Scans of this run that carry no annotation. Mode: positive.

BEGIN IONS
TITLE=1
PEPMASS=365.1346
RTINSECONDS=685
80.9521 100
102.0869 79
363.3715 79
179.0882 70
184.1677 63
272.2879 62
348.8208 56
363.2313 56
363.2010 55
144.0926 51
162.0515 49
140.0692 46
257.0409 46
330.3122 45
END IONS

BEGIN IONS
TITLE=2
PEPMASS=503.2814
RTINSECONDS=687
503.2828 100
457.2690 44
501.4394 24
501.3340 24
221.1448 23
501.3866 18
107.9678 18
101.1190 17
80.9467 15
155.0927 14
198.9367 13
275.0930 13
501.2945 13
399.2492 13
END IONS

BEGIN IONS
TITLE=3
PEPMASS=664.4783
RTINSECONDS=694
661.4658 100
664.4758 77
607.4085 26
662.4664 25
186.1230 24
130.1553 21
269.9568 19
498.5203 18
660.5022 18
181.9564 18
374.9281 18
496.2990 18
326.9564 18
166.0896 17
END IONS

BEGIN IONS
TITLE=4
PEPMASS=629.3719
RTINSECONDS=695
629.3714 100
301.2191 15
571.5212 9
244.1552 8
585.4057 8
397.9568 8
157.1270 8
611.3081 7
335.9507 7
176.0683 7
439.7922 7
310.3124 6
372.9668 6
553.3660 6
END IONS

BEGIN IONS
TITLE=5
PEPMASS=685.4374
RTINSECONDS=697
685.4360 100
683.4344 72
164.0112 36
429.0897 21
647.3647 21
600.0754 21
115.1116 20
465.2861 18
157.1196 18
90.9763 17
459.2809 17
617.3245 17
242.2765 16
148.9799 16
END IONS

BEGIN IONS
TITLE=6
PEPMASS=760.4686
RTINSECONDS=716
760.4656 100
218.9153 24
737.5002 17
669.3117 17
612.4033 16
757.5697 15
429.2905 14
328.9219 14
757.5193 14
347.1439 14
467.8311 14
758.5765 14
90.9761 13
408.2600 13
END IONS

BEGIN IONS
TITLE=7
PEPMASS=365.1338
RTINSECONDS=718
184.8872 100
195.1691 100
221.2656 100
90.9779 98
315.3076 93
167.1338 88
176.0625 79
349.3101 79
137.1293 77
324.3302 75
268.2510 73
226.2464 71
158.9609 70
316.1659 70
END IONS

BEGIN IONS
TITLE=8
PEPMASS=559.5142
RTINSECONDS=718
559.5134 100
515.3102 19
258.9528 15
82.9476 14
556.2816 12
189.0442 12
346.0629 12
371.1707 11
442.6637 11
512.4464 11
457.2918 11
283.2594 10
387.2605 10
389.2111 10
END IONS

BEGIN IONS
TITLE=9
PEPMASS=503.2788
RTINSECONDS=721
503.2819 100
501.3810 23
457.2816 22
501.4110 17
107.9697 14
176.0863 14
287.3060 14
168.0784 14
163.0015 13
206.8961 13
157.0518 13
421.2217 12
111.0589 12
403.2345 12
END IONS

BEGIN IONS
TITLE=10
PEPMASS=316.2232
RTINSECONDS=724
188.0717 100
175.0624 99
316.2266 60
189.0758 41
314.2067 41
146.0597 36
186.0563 29
215.0937 26
147.0667 24
202.0865 18
72.9302 15
172.0865 15
150.0685 15
160.0364 14
END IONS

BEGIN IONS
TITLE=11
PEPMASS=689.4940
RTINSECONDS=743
689.4963 100
226.9547 35
577.3629 31
578.3765 20
686.4301 20
685.4299 18
687.4478 17
447.2685 16
638.0963 15
234.1698 14
250.9133 14
340.3329 14
605.4229 14
302.7073 13
END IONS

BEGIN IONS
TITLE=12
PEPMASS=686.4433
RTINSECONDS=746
686.4414 100
683.4373 82
404.7871 55
684.4421 54
186.1381 48
214.1599 43
177.1149 40
149.0567 39
175.1352 38
260.0912 38
291.2431 38
178.1243 38
239.0504 37
120.9666 36
END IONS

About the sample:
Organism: Pseudomonas aeruginosa
Acquired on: maXis
Preparation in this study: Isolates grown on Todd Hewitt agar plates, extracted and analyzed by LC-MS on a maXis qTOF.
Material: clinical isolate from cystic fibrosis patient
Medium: Todd Hewitt agar
Data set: CF Strains Todd Hewitt Agar
